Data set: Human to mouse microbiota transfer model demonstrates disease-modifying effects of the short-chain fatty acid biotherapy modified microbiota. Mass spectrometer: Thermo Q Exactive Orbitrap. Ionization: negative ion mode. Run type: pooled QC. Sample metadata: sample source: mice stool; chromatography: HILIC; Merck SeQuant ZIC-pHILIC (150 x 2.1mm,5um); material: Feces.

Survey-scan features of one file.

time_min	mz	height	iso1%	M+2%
8.61	326.123	1.3e6	-	-
8.61	248.104	1.2e6	-	-
8.61	345.178	7.6e5	-	-
8.61	334.114	4.3e5	-	-
8.61	339.120	3.3e5	-	-
8.61	210.041	3.1e5	-	-
8.61	116.050	3.1e5	-	-
8.61	207.103	3.0e5	-	-
8.61	421.132	2.9e5	-	-
8.62	333.109	4.7e5	-	-
8.62	112.040	4.4e5	-	-
8.62	421.161	4.2e5	-	-
8.62	306.097	3.5e5	-	-
8.64	244.130	2.5e6	-	-
8.64	128.035	1.6e6	-	-
8.64	221.012	1.0e6	-	-
8.64	132.067	9.4e5	-	-
8.64	261.062	8.8e5	-	-
8.64	348.118	8.7e5	-	-
8.64	213.041	7.9e5	-	-
8.64	262.120	5.6e5	-	-
8.64	269.139	5.5e5	-	-
8.64	353.135	3.8e5	-	-
8.64	253.083	3.4e5	-	-
8.64	319.130	2.8e5	-	-
8.65	142.051	1.6e6	-	-
8.65	163.040	1.5e6	-	-
8.65	299.124	8.5e5	-	-
8.65	317.114	8.5e5	-	-
8.65	393.188	7.2e5	-	-
8.65	204.033	4.5e5	-	-
8.65	557.142	3.6e5	-	-
8.65	336.168	3.4e5	-	-
8.65	240.099	2.9e5	-	-
8.65	285.041	2.7e5	-	-
8.67	401.108	7.9e5	-	-
8.67	333.028	6.2e5	-	-
8.67	295.082	5.1e5	-	-
8.67	398.168	4.3e5	-	-
8.67	238.036	3.8e5	-	-
8.67	284.113	3.1e5	-	-
8.68	139.040	1.4e6	-	-
8.68	149.072	6.6e5	-	-
8.68	162.077	6.4e5	-	-
8.68	272.114	5.9e5	-	-
8.68	219.088	5.0e5	-	-
8.68	351.156	4.3e5	-	-
8.68	227.023	3.6e5	-	-
8.68	247.039	3.3e5	-	-
8.68	404.175	3.1e5	-	-
8.68	350.089	3.0e5	-	-
8.68	413.158	2.8e5	-	-
8.68	137.035	2.8e5	-	-
8.70	165.042	2.0e6	-	-
8.70	287.093	1.1e6	-	-
8.70	156.077	1.1e6	-	-
8.70	221.093	8.6e5	-	-
8.70	140.035	3.5e5	-	-
8.70	273.110	3.2e5	-	-
8.70	262.039	2.8e5	-	-
8.70	283.047	2.8e5	-	-
8.71	270.110	1.8e6	-	-
8.71	134.047	1.0e6	-	-
8.71	212.104	4.5e5	-	-
8.71	387.141	4.3e5	-	-
8.71	382.115	3.6e5	-	-
8.71	350.146	3.4e5	-	-
8.71	292.083	3.3e5	-	-
8.71	257.079	3.1e5	-	-
8.71	313.141	2.9e5	-	-
8.73	202.108	2.1e6	-	-
8.73	191.002	1.4e6	-	-
8.73	298.093	1.1e6	-	-
8.73	166.054	8.7e5	-	-
8.73	198.041	6.7e5	-	-
8.73	215.067	5.3e5	-	-
8.73	236.040	3.4e5	-	-
8.73	103.004	3.0e5	-	-
8.73	132.012	2.8e5	-	-
8.73	220.062	2.8e5	-	-
8.74	315.066	1.2e6	-	-
8.74	218.067	7.9e5	-	-
8.74	179.083	5.6e5	-	-
8.74	325.141	4.0e5	-	-
8.74	410.148	3.6e5	-	-
8.74	375.129	3.5e5	-	-
8.74	133.058	3.4e5	-	-
8.74	229.119	3.1e5	-	-
8.74	223.072	2.7e5	-	-
8.76	201.040	2.8e6	11	-
8.76	182.082	6.6e5	-	-
8.76	203.093	5.0e5	-	-
8.76	304.104	3.7e5	-	-
8.76	207.051	3.4e5	-	-
8.76	307.103	3.1e5	-	-
8.76	285.133	2.9e5	-	-
8.78	157.087	4.5e5	-	-
8.78	296.077	3.7e5	-	-
8.79	174.077	1.6e6	-	-
8.79	380.098	8.0e5	-	-
